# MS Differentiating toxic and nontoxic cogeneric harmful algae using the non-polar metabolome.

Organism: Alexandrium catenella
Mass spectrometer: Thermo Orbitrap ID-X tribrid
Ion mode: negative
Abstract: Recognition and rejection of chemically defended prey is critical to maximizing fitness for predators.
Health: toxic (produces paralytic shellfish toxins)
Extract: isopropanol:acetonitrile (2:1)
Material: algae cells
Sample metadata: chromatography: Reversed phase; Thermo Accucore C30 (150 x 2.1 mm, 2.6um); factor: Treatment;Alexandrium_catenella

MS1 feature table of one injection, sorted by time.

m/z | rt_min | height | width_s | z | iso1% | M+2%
387.026 | 6.24 | 1.3e5 | 36 | - | - | -
1193.746 | 6.24 | 9.8e4 | 7 | - | - | -
351.008 | 6.24 | 8.9e4 | 11 | - | - | -
959.699 | 6.25 | 4.4e5 | 4 | 1 | 77 | 31
1266.793 | 6.25 | 4.2e5 | 4 | 1 | 61 | 26
935.518 | 6.25 | 2.7e5 | 6 | 1 | 86 | 20
1321.330 | 6.25 | 1.8e5 | 4 | - | - | -
1011.715 | 6.25 | 1.5e5 | 5 | - | - | -
1022.692 | 6.25 | 1.2e5 | 5 | 1 | 71 | -
803.589 | 6.25 | 1.2e5 | 7 | 1 | 39 | -
1082.713 | 6.25 | 1.1e5 | 4 | 1 | 59 | -
300.992 | 6.25 | 1.1e5 | 12 | - | - | -
1302.793 | 6.25 | 1.0e5 | 3 | 1 | 88 | -
180.989 | 6.25 | 8.9e4 | 60 | - | - | -
1322.330 | 6.26 | 2.6e5 | 4 | 1 | 83 | 65
1115.670 | 6.27 | 2.1e5 | 4 | 1 | 54 | 21
884.509 | 6.27 | 8.9e4 | 6 | - | - | -
305.003 | 6.27 | 7.2e4 | 10 | - | - | -
447.027 | 6.27 | 9.7e4 | 49 | - | - | -
401.005 | 6.27 | 9.5e4 | 11 | - | - | -
248.996 | 6.27 | 7.1e4 | 53 | - | - | -
996.676 | 6.28 | 3.5e5 | 4 | 1 | 68 | 31
598.541 | 6.28 | 1.4e5 | 4 | - | - | -
692.340 | 6.28 | 1.3e5 | 4 | - | - | -
991.490 | 6.28 | 1.3e5 | 3 | - | - | -
830.608 | 6.28 | 1.2e5 | 6 | - | - | -
1064.664 | 6.28 | 1.0e5 | 5 | 1 | 81 | -
242.987 | 6.29 | 9.4e4 | 17 | - | - | -
369.035 | 6.29 | 7.9e4 | 65 | - | - | -
1007.487 | 6.30 | 1.3e5 | 3 | - | - | -
923.720 | 6.30 | 7.7e4 | 4 | - | - | -
829.605 | 6.32 | 2.0e5 | 6 | - | - | -
1101.468 | 6.32 | 1.8e5 | 3 | 1 | 90 | 49
1071.473 | 6.32 | 1.3e5 | 3 | 1 | 72 | -
977.461 | 6.32 | 8.5e4 | 3 | 1 | 72 | 71
1945.978 | 6.32 | 7.7e4 | 2 | 1 | 117 | -
827.514 | 6.32 | 7.4e4 | 3 | - | - | -
993.704 | 6.33 | 1.6e5 | 7 | 1 | 64 | -
1929.982 | 6.33 | 1.2e5 | 3 | 1 | 154 | -
997.555 | 6.33 | 8.2e4 | 5 | 1 | 66 | -
757.543 | 6.34 | 3.7e5 | 5 | 1 | 45 | 14
1569.039 | 6.34 | 2.9e5 | 4 | 1 | 113 | 52
825.531 | 6.34 | 2.0e5 | 6 | 1 | 59 | -
992.488 | 6.34 | 1.1e5 | 6 | 1 | 54 | -
284.997 | 6.35 | 9.4e4 | 10 | - | - | -
1123.713 | 6.36 | 3.9e5 | 4 | 1 | 80 | 29
756.547 | 6.36 | 9.1e4 | 5 | 2 | 50 | -
1481.895 | 6.37 | 2.2e5 | 4 | 1 | 94 | 42
220.984 | 6.37 | 7.8e4 | 29 | - | - | -
1147.747 | 6.39 | 1.7e5 | 4 | 1 | 86 | 38
1956.066 | 6.39 | 7.3e4 | 9 | 1 | 64 | -
1031.439 | 6.39 | 1.4e5 | 7 | 1 | 70 | 101
1001.543 | 6.40 | 2.1e5 | 6 | 1 | 97 | 38
1143.572 | 6.40 | 9.3e4 | 3 | 1 | 51 | -
353.004 | 6.40 | 8.7e4 | 32 | - | - | -
1114.815 | 6.41 | 2.5e5 | 4 | 1 | 90 | 32
1071.715 | 6.41 | 2.2e5 | 5 | 1 | 65 | -
1147.546 | 6.41 | 1.8e5 | 4 | 1 | 80 | -
1082.561 | 6.41 | 1.7e5 | 4 | - | - | -
883.613 | 6.41 | 9.9e4 | 3 | 1 | 61 | -
1259.749 | 6.41 | 9.6e4 | 4 | 1 | 65 | -
401.005 | 6.41 | 8.5e4 | 20 | - | - | -
647.051 | 6.41 | 8.5e4 | 12 | - | - | -
1028.561 | 6.41 | 8.4e4 | 4 | 1 | 74 | -
627.044 | 6.41 | 8.2e4 | 34 | - | - | -
1175.745 | 6.42 | 1.1e5 | 3 | 1 | 67 | -
1827.244 | 6.42 | 8.2e4 | 3 | - | - | -
1161.562 | 6.42 | 7.6e4 | 3 | 1 | 100 | -
815.626 | 6.43 | 2.1e5 | 4 | - | - | -
1384.795 | 6.43 | 8.1e4 | 3 | - | - | -
399.026 | 6.43 | 7.2e4 | 40 | - | - | -
724.503 | 6.44 | 2.6e5 | 3 | - | - | -
1361.962 | 6.44 | 1.5e5 | 3 | 1 | 118 | 54
705.510 | 6.44 | 7.0e4 | 3 | - | - | -
1210.005 | 6.45 | 2.7e5 | 3 | 1 | 76 | -
1550.017 | 6.45 | 1.7e5 | 3 | 1 | 104 | 42
911.684 | 6.45 | 8.4e4 | 4 | - | - | -
971.666 | 6.45 | 7.2e4 | 3 | - | - | -
709.048 | 6.45 | 7.1e4 | 5 | - | - | -
975.682 | 6.46 | 2.6e5 | 4 | 1 | 66 | -
1407.878 | 6.46 | 1.2e5 | 4 | 1 | 110 | -
816.629 | 6.46 | 1.1e5 | 5 | - | - | -
623.033 | 6.46 | 8.9e4 | 5 | - | - | -
673.526 | 6.46 | 7.9e4 | 3 | - | - | -
344.979 | 6.46 | 7.3e4 | 21 | - | - | -
1025.586 | 6.47 | 1.6e5 | 7 | 1 | 101 | -
481.463 | 6.47 | 1.4e5 | 7 | - | - | -
927.469 | 6.47 | 1.3e5 | 3 | 1 | 87 | -
173.435 | 6.47 | 1.2e5 | 7 | - | - | -
1455.912 | 6.47 | 1.2e5 | 3 | 1 | 103 | -
1026.715 | 6.47 | 1.1e5 | 7 | - | - | -
1235.023 | 6.47 | 1.1e5 | 3 | - | - | -
1141.686 | 6.47 | 1.1e5 | 7 | 1 | 92 | -
948.666 | 6.47 | 9.9e4 | 3 | - | - | -
1263.021 | 6.47 | 9.7e4 | 2 | - | - | -
280.985 | 6.47 | 9.1e4 | 21 | - | - | -
397.889 | 6.47 | 8.7e4 | 8 | - | - | -
613.504 | 6.47 | 8.6e4 | 3 | - | - | -
384.935 | 6.47 | 8.5e4 | 8 | - | - | -
1238.904 | 6.47 | 7.6e4 | 3 | - | - | -
967.689 | 6.48 | 2.7e5 | 6 | 1 | 73 | -
719.583 | 6.48 | 1.6e5 | 3 | - | - | -
629.491 | 6.48 | 1.5e5 | 3 | 1 | 55 | -
939.694 | 6.48 | 1.4e5 | 4 | 1 | 58 | -
1166.795 | 6.48 | 1.3e5 | 3 | 1 | 60 | -
1025.711 | 6.48 | 1.0e5 | 9 | - | - | -
1116.706 | 6.48 | 9.9e4 | 3 | - | - | -
1012.718 | 6.48 | 9.8e4 | 6 | - | - | -
495.479 | 6.48 | 8.9e4 | 6 | - | - | -
1115.703 | 6.48 | 8.6e4 | 3 | - | - | -
1606.094 | 6.48 | 8.3e4 | 2 | 1 | 138 | -
248.961 | 6.49 | 4.2e5 | 7 | - | - | -
543.504 | 6.49 | 3.8e5 | 4 | 1 | 33 | 42
1288.035 | 6.49 | 3.4e5 | 3 | 1 | 91 | 40
174.956 | 6.49 | 1.6e5 | 13 | - | - | -
1234.044 | 6.49 | 1.5e5 | 3 | - | - | -
1261.040 | 6.49 | 1.4e5 | 4 | - | - | -
750.519 | 6.49 | 1.3e5 | 4 | - | - | -
949.677 | 6.49 | 1.2e5 | 5 | - | - | -
941.673 | 6.49 | 9.6e4 | 6 | 1 | 94 | -
1011.715 | 6.49 | 9.2e4 | 8 | - | - | -
242.944 | 6.49 | 8.9e4 | 4 | - | - | -
593.082 | 6.49 | 8.3e4 | 21 | - | - | -
294.179 | 6.49 | 8.0e4 | 11 | - | - | -
335.013 | 6.49 | 7.7e4 | 58 | - | - | -
731.526 | 6.49 | 7.4e4 | 3 | - | - | -
973.679 | 6.50 | 3.1e5 | 7 | 1 | 68 | -
765.567 | 6.50 | 2.7e5 | 3 | 1 | 57 | -
1148.055 | 6.50 | 1.7e5 | 2 | 1 | 87 | -
830.621 | 6.50 | 1.6e5 | 3 | 1 | 37 | -
621.518 | 6.50 | 1.4e5 | 6 | - | - | -
723.578 | 6.50 | 1.4e5 | 4 | - | - | -
667.509 | 6.50 | 1.4e5 | 5 | 1 | 55 | -
959.683 | 6.50 | 1.2e5 | 7 | - | - | -
755.539 | 6.50 | 1.2e5 | 3 | - | - | -
943.688 | 6.50 | 1.1e5 | 7 | 1 | 71 | -
947.662 | 6.50 | 1.1e5 | 6 | - | - | -
385.010 | 6.50 | 1.1e5 | 24 | - | - | -
316.948 | 6.50 | 1.0e5 | 6 | - | - | -
745.599 | 6.50 | 7.8e4 | 4 | - | - | -
985.699 | 6.51 | 2.8e5 | 6 | 1 | 68 | 26
809.575 | 6.51 | 1.9e5 | 4 | 1 | 74 | -
1359.933 | 6.51 | 1.7e5 | 4 | 1 | 101 | 42
825.641 | 6.51 | 1.6e5 | 3 | 1 | 53 | -
983.540 | 6.51 | 1.5e5 | 7 | - | - | -
843.620 | 6.51 | 1.1e5 | 4 | - | - | -
1292.893 | 6.51 | 1.0e5 | 3 | 1 | 80 | -
523.474 | 6.51 | 8.9e4 | 4 | - | - | -
1028.605 | 6.51 | 8.1e4 | 6 | 1 | 71 | -
1174.071 | 6.51 | 7.3e4 | 2 | 1 | 117 | -
705.676 | 6.51 | 7.0e4 | 3 | - | - | -
293.176 | 6.51 | 3.8e5 | 8 | - | - | -
1084.729 | 6.51 | 2.8e5 | 3 | 1 | 77 | 41
969.704 | 6.51 | 2.2e5 | 6 | 1 | 59 | -
1288.053 | 6.51 | 1.7e5 | 2 | 1 | 89 | 82
875.678 | 6.51 | 1.4e5 | 3 | - | - | -
1088.081 | 6.51 | 1.4e5 | 3 | 1 | 79 | -
1149.729 | 6.51 | 1.4e5 | 3 | 1 | 62 | -
789.615 | 6.51 | 1.4e5 | 3 | - | - | -
1049.694 | 6.51 | 1.1e5 | 3 | 1 | 68 | -
180.973 | 6.51 | 1.1e5 | 7 | - | - | -
1006.712 | 6.51 | 1.1e5 | 3 | - | - | -
1314.051 | 6.51 | 1.1e5 | 2 | 1 | 89 | -
713.557 | 6.51 | 9.7e4 | 3 | - | - | -
565.011 | 6.51 | 9.2e4 | 43 | - | - | -
950.681 | 6.51 | 9.0e4 | 6 | - | - | -
1059.715 | 6.51 | 8.9e4 | 7 | - | - | -
609.557 | 6.51 | 8.3e4 | 10 | - | - | -
351.008 | 6.51 | 7.9e4 | 14 | - | - | -
1029.725 | 6.51 | 7.7e4 | 7 | - | - | -
570.521 | 6.51 | 7.7e4 | 4 | - | - | -
581.526 | 6.51 | 7.6e4 | 8 | - | - | -
937.699 | 6.51 | 7.4e4 | 3 | - | - | -
665.536 | 6.52 | 3.8e5 | 3 | 1 | 33 | -
791.583 | 6.52 | 1.9e5 | 3 | 1 | 64 | -
715.573 | 6.52 | 1.8e5 | 3 | 1 | 47 | -
1039.602 | 6.52 | 1.8e5 | 3 | 1 | 101 | -
963.715 | 6.52 | 1.7e5 | 4 | 1 | 67 | -
775.646 | 6.52 | 1.2e5 | 3 | 1 | 51 | -
1041.704 | 6.52 | 1.1e5 | 6 | 1 | 59 | -
1037.730 | 6.52 | 1.1e5 | 9 | - | - | -
1191.749 | 6.52 | 1.0e5 | 3 | 1 | 74 | -
773.594 | 6.52 | 9.5e4 | 3 | - | - | -
661.067 | 6.52 | 7.9e4 | 8 | - | - | -
994.708 | 6.52 | 7.4e4 | 6 | - | - | -
893.673 | 6.52 | 7.3e4 | 3 | - | - | -
1331.847 | 6.53 | 4.0e5 | 3 | 1 | 73 | 35
1099.713 | 6.53 | 3.1e5 | 3 | 1 | 70 | 27
907.602 | 6.53 | 2.5e5 | 3 | 1 | 74 | -
835.590 | 6.53 | 2.1e5 | 3 | - | - | -
675.666 | 6.53 | 1.5e5 | 3 | - | - | -
960.641 | 6.53 | 1.2e5 | 2 | - | - | -
676.669 | 6.53 | 1.1e5 | 3 | - | - | -
213.015 | 6.53 | 8.7e4 | 8 | - | - | -
1019.720 | 6.53 | 7.6e4 | 7 | 1 | 75 | -
186.999 | 6.53 | 7.3e4 | 35 | - | - | -
645.035 | 6.53 | 7.2e4 | 59 | - | - | -
925.693 | 6.54 | 2.8e5 | 3 | 1 | 66 | -
345.104 | 6.54 | 2.6e5 | 9 | - | - | -
777.531 | 6.54 | 1.5e5 | 4 | - | - | -
605.562 | 6.54 | 1.4e5 | 3 | - | - | -
241.011 | 6.54 | 1.2e5 | 26 | - | - | -
1433.894 | 6.54 | 8.5e4 | 3 | 1 | 109 | -
401.042 | 6.54 | 7.8e4 | 17 | - | - | -
673.526 | 6.54 | 7.5e4 | 2 | - | - | -
1395.348 | 6.55 | 3.3e5 | 3 | 1 | 109 | -
719.532 | 6.55 | 2.3e5 | 3 | - | - | -
1336.765 | 6.55 | 1.1e5 | 6 | 1 | 79 | -
799.610 | 6.55 | 8.7e4 | 3 | - | - | -
463.002 | 6.55 | 7.5e4 | 59 | - | - | -
1268.808 | 6.55 | 7.5e4 | 8 | - | - | -
1165.718 | 6.56 | 2.3e5 | 4 | 1 | 86 | 25
291.008 | 6.56 | 1.5e5 | 10 | - | - | -
323.013 | 6.56 | 1.4e5 | 26 | - | - | -
637.010 | 6.56 | 7.5e4 | 36 | - | - | -
1005.741 | 6.57 | 1.0e5 | 5 | 1 | 84 | -
1031.757 | 6.57 | 8.9e4 | 3 | - | - | -
440.998 | 6.57 | 8.8e4 | 19 | - | - | -
433.048 | 6.57 | 7.9e4 | 21 | - | - | -
479.034 | 6.57 | 7.5e4 | 27 | - | - | -
659.014 | 6.57 | 7.4e4 | 8 | - | - | -
1180.810 | 6.57 | 7.2e4 | 4 | 1 | 84 | -
356.997 | 6.57 | 7.2e4 | 11 | - | - | -
367.002 | 6.57 | 7.1e4 | 14 | - | - | -
341.004 | 6.58 | 1.6e5 | 36 | - | - | -
1359.879 | 6.58 | 1.1e5 | 6 | - | - | -
1864.412 | 6.59 | 2.8e5 | 3 | 1 | 104 | 53
1090.680 | 6.59 | 1.6e5 | 5 | 1 | 84 | -
551.034 | 6.59 | 9.3e4 | 22 | - | - | -
944.676 | 6.60 | 2.3e5 | 4 | 1 | 53 | -
226.995 | 6.60 | 1.0e5 | 12 | - | - | -
1097.788 | 6.60 | 1.0e5 | 3 | - | - | -
1071.715 | 6.61 | 3.5e5 | 4 | 1 | 81 | -
997.699 | 6.61 | 3.2e5 | 4 | 1 | 62 | -
315.007 | 6.61 | 7.5e4 | 51 | - | - | -
280.985 | 6.61 | 7.1e4 | 14 | - | - | -
1123.746 | 6.62 | 3.4e5 | 4 | 1 | 81 | -
1029.773 | 6.62 | 1.4e5 | 3 | 1 | 62 | -
955.581 | 6.62 | 1.3e5 | 3 | 1 | 64 | -
737.594 | 6.62 | 1.3e5 | 4 | 1 | 69 | -
194.989 | 6.62 | 9.5e4 | 10 | - | - | -
1237.768 | 6.62 | 9.4e4 | 8 | 1 | 69 | -
1067.763 | 6.63 | 3.4e5 | 3 | 1 | 55 | -
1063.449 | 6.63 | 2.0e5 | 3 | 1 | 79 | -
1052.492 | 6.63 | 1.8e5 | 3 | 1 | 82 | -
763.609 | 6.63 | 1.5e5 | 4 | 1 | 64 | -
1061.450 | 6.63 | 1.4e5 | 3 | 1 | 74 | -
159.975 | 6.63 | 1.2e5 | 2 | - | - | -
1360.882 | 6.63 | 1.2e5 | 3 | - | - | -
700.610 | 6.63 | 1.0e5 | 3 | - | - | -
1025.587 | 6.63 | 8.8e4 | 4 | 1 | 90 | -
1243.732 | 6.64 | 2.6e5 | 3 | 1 | 54 | -
930.705 | 6.64 | 2.1e5 | 3 | 1 | 61 | -
859.667 | 6.64 | 1.2e5 | 3 | 1 | 66 | -
467.448 | 6.64 | 1.1e5 | 8 | - | - | -
1023.714 | 6.64 | 7.6e4 | 5 | - | - | -
1372.763 | 6.64 | 2.9e5 | 3 | 1 | 83 | 31
897.539 | 6.64 | 1.7e5 | 3 | 1 | 64 | -
674.886 | 6.64 | 1.5e5 | 4 | 2 | 87 | -
898.692 | 6.64 | 8.1e4 | 3 | - | - | -
563.032 | 6.64 | 7.7e4 | 34 | - | - | -
695.547 | 6.64 | 7.4e4 | 3 | - | - | -
1011.608 | 6.65 | 1.8e5 | 3 | 1 | 86 | -
1192.863 | 6.65 | 1.8e5 | 3 | 1 | 84 | -
979.728 | 6.65 | 1.4e5 | 4 | - | - | -
1437.886 | 6.65 | 1.3e5 | 3 | 1 | 59 | -
170.833 | 6.65 | 1.1e5 | 4 | - | - | -
1025.731 | 6.65 | 9.7e4 | 3 | 1 | 81 | -
399.009 | 6.65 | 9.5e4 | 4 | - | - | -
1268.842 | 6.65 | 9.2e4 | 3 | - | - | -
987.715 | 6.65 | 7.8e4 | 5 | - | - | -
1149.762 | 6.65 | 7.7e4 | 3 | - | - | -
825.662 | 6.66 | 3.4e5 | 3 | 1 | 51 | -
1011.571 | 6.66 | 2.6e5 | 7 | 1 | 87 | -
1073.731 | 6.66 | 2.5e5 | 3 | 1 | 73 | -
1256.809 | 6.66 | 2.3e5 | 4 | 1 | 77 | -
231.932 | 6.66 | 1.2e5 | 7 | - | - | -
939.673 | 6.66 | 1.0e5 | 3 | - | - | -
1474.930 | 6.66 | 8.2e4 | 3 | - | - | -
729.018 | 6.66 | 7.6e4 | 16 | - | - | -
581.006 | 6.66 | 7.1e4 | 9 | - | - | -
197.808 | 6.67 | 4.0e5 | 3 | - | - | -
195.811 | 6.67 | 3.2e5 | 3 | - | - | -
1079.715 | 6.67 | 1.7e5 | 3 | 1 | 35 | -
969.524 | 6.67 | 1.4e5 | 4 | 1 | 43 | -
953.529 | 6.67 | 1.3e5 | 6 | 1 | 72 | -
367.003 | 6.67 | 8.1e4 | 18 | - | - | -
499.004 | 6.67 | 7.9e4 | 10 | - | - | -
595.021 | 6.67 | 7.4e4 | 47 | - | - | -
481.013 | 6.68 | 9.4e4 | 37 | - | - | -
1211.689 | 6.68 | 8.5e4 | 3 | 1 | 83 | -
715.039 | 6.68 | 8.5e4 | 53 | - | - | -
521.138 | 6.68 | 7.7e4 | 8 | - | - | -
1152.782 | 6.68 | 7.6e4 | 3 | - | - | -
463.023 | 6.68 | 7.5e4 | 10 | - | - | -
466.997 | 6.68 | 7.5e4 | 4 | - | - | -
262.995 | 6.68 | 7.1e4 | 11 | - | - | -
531.027 | 6.68 | 7.0e4 | 61 | - | - | -
659.034 | 6.68 | 7.0e4 | 18 | - | - | -
199.805 | 6.69 | 2.2e5 | 3 | - | - | -
811.464 | 6.69 | 1.9e5 | 4 | - | - | -
844.595 | 6.69 | 1.5e5 | 4 | 1 | 63 | -
367.264 | 6.69 | 1.3e5 | 6 | - | - | -
975.534 | 6.69 | 8.3e4 | 9 | - | - | -
975.682 | 6.70 | 3.4e5 | 3 | 1 | 51 | -
1469.368 | 6.70 | 3.3e5 | 3 | 1 | 128 | -
1039.746 | 6.70 | 2.5e5 | 4 | 1 | 63 | -
1476.829 | 6.70 | 1.4e5 | 2 | 1 | 81 | -
1065.762 | 6.70 | 1.3e5 | 4 | 1 | 86 | -
1049.731 | 6.70 | 1.1e5 | 4 | 1 | 67 | -
1319.842 | 6.70 | 1.0e5 | 4 | 1 | 65 | -
417.000 | 6.70 | 8.3e4 | 7 | - | - | -
997.757 | 6.71 | 1.0e5 | 3 | 1 | 62 | -
1987.435 | 6.71 | 9.8e4 | 2 | 1 | 144 | -
1023.773 | 6.72 | 1.6e5 | 3 | 1 | 65 | -
1031.789 | 6.72 | 1.2e5 | 3 | 1 | 62 | -
946.692 | 6.73 | 3.0e5 | 4 | 1 | 69 | 34
1937.432 | 6.73 | 9.4e4 | 3 | - | - | -
705.576 | 6.74 | 4.3e5 | 4 | 1 | 37 | -
995.720 | 6.74 | 3.1e5 | 7 | 1 | 67 | -
1021.736 | 6.74 | 2.7e5 | 4 | 1 | 76 | -
707.052 | 6.74 | 7.5e4 | 29 | - | - | -
262.995 | 6.74 | 7.4e4 | 10 | - | - | -
971.720 | 6.74 | 7.3e4 | 4 | - | - | -
1047.751 | 6.75 | 1.9e5 | 3 | 1 | 85 | -
865.657 | 6.75 | 1.7e5 | 3 | 1 | 61 | -
839.641 | 6.75 | 1.5e5 | 3 | 1 | 64 | -
479.034 | 6.75 | 7.6e4 | 15 | - | - | -
1003.713 | 6.76 | 2.9e5 | 3 | 1 | 78 | -
903.636 | 6.76 | 2.2e5 | 3 | 1 | 60 | -
1045.532 | 6.76 | 1.5e5 | 2 | 1 | 83 | -
1092.695 | 6.76 | 1.4e5 | 4 | 1 | 70 | -
173.435 | 6.76 | 1.2e5 | 18 | - | - | -
497.025 | 6.76 | 1.0e5 | 19 | - | - | -
856.689 | 6.76 | 9.1e4 | 3 | - | - | -
627.560 | 6.76 | 8.2e4 | 3 | - | - | -
901.549 | 6.76 | 3.7e5 | 3 | 1 | 57 | -
720.371 | 6.76 | 1.7e5 | 2 | - | - | -
1143.734 | 6.76 | 1.6e5 | 3 | 1 | 68 | -
1397.875 | 6.76 | 1.0e5 | 2 | - | - | -
597.054 | 6.76 | 7.4e4 | 45 | - | - | -
1030.731 | 6.76 | 7.1e4 | 3 | - | - | -
1101.762 | 6.77 | 4.1e5 | 3 | 1 | 81 | 32
861.683 | 6.77 | 1.9e5 | 3 | 1 | 64 | -
593.082 | 6.77 | 7.0e4 | 2 | - | - | -
1543.387 | 6.78 | 3.0e5 | 3 | 1 | 120 | -
939.715 | 6.78 | 1.1e5 | 4 | 1 | 50 | -
959.641 | 6.79 | 1.8e5 | 3 | 1 | 89 | -
965.730 | 6.79 | 1.5e5 | 6 | 1 | 60 | -
1549.382 | 6.79 | 7.7e4 | 2 | - | - | -
1045.804 | 6.80 | 1.4e5 | 4 | 1 | 69 | -
959.740 | 6.80 | 9.7e4 | 3 | - | - | -
1234.909 | 6.80 | 7.8e4 | 3 | 1 | 88 | -
975.715 | 6.81 | 8.9e4 | 4 | 1 | 81 | -
958.737 | 6.81 | 8.5e4 | 4 | - | - | -
925.571 | 6.81 | 7.3e4 | 3 | - | - | -
953.709 | 6.82 | 7.0e4 | 4 | - | - | -
947.720 | 6.83 | 2.5e5 | 3 | 1 | 50 | -
1026.754 | 6.83 | 1.8e5 | 3 | 1 | 65 | -
1001.709 | 6.83 | 1.5e5 | 9 | 1 | 67 | -
1219.765 | 6.83 | 1.0e5 | 3 | 1 | 107 | -
991.747 | 6.83 | 9.1e4 | 5 | - | - | -
577.031 | 6.83 | 8.4e4 | 35 | - | - | -
912.707 | 6.83 | 7.9e4 | 3 | - | - | -
1020.608 | 6.84 | 1.6e5 | 2 | 1 | 73 | -
1372.910 | 6.84 | 1.5e5 | 2 | 1 | 81 | -
1625.102 | 6.84 | 1.3e5 | 3 | 1 | 89 | 52
921.704 | 6.84 | 1.3e5 | 3 | - | - | -
1234.857 | 6.84 | 1.1e5 | 5 | 1 | 97 | 109
967.725 | 6.84 | 9.6e4 | 11 | - | - | -
1157.752 | 6.84 | 9.4e4 | 3 | 1 | 99 | -
1057.804 | 6.84 | 9.2e4 | 3 | - | - | -
495.479 | 6.84 | 8.9e4 | 14 | - | - | -
1005.756 | 6.84 | 8.7e4 | 3 | - | - | -
1403.917 | 6.84 | 8.4e4 | 3 | 1 | 78 | -
1292.067 | 6.84 | 8.0e4 | 2 | - | - | -
977.709 | 6.84 | 7.1e4 | 8 | 1 | 81 | -
1013.731 | 6.85 | 2.3e5 | 4 | 1 | 61 | 30
717.713 | 6.85 | 1.5e5 | 3 | 1 | 64 | -
1093.718 | 6.85 | 1.3e5 | 3 | 1 | 70 | -
509.495 | 6.85 | 9.3e4 | 11 | 1 | 35 | -
431.014 | 6.85 | 8.6e4 | 14 | - | - | -
463.023 | 6.85 | 8.6e4 | 19 | - | - | -
1220.893 | 6.86 | 4.0e5 | 3 | 1 | 77 | 38
1045.532 | 6.86 | 1.9e5 | 3 | 1 | 86 | -
711.559 | 6.86 | 1.6e5 | 2 | - | - | -
1119.734 | 6.86 | 1.6e5 | 3 | 1 | 84 | -
805.657 | 6.86 | 1.3e5 | 3 | - | - | -
853.656 | 6.86 | 9.4e4 | 3 | 1 | 63 | -
513.020 | 6.86 | 9.2e4 | 13 | - | - | -
294.179 | 6.86 | 9.0e4 | 8 | - | - | -
955.728 | 6.86 | 8.9e4 | 2 | - | - | -
609.557 | 6.86 | 8.8e4 | 4 | - | - | -
1617.405 | 6.87 | 2.6e5 | 3 | 1 | 128 | -
231.932 | 6.87 | 2.1e5 | 6 | - | - | -
1171.732 | 6.87 | 1.7e5 | 3 | 1 | 72 | -
1192.787 | 6.87 | 1.1e5 | 4 | - | - | -
318.982 | 6.87 | 8.5e4 | 22 | - | - | -
537.527 | 6.87 | 8.1e4 | 6 | - | - | -
236.106 | 6.87 | 7.8e4 | 14 | - | - | -
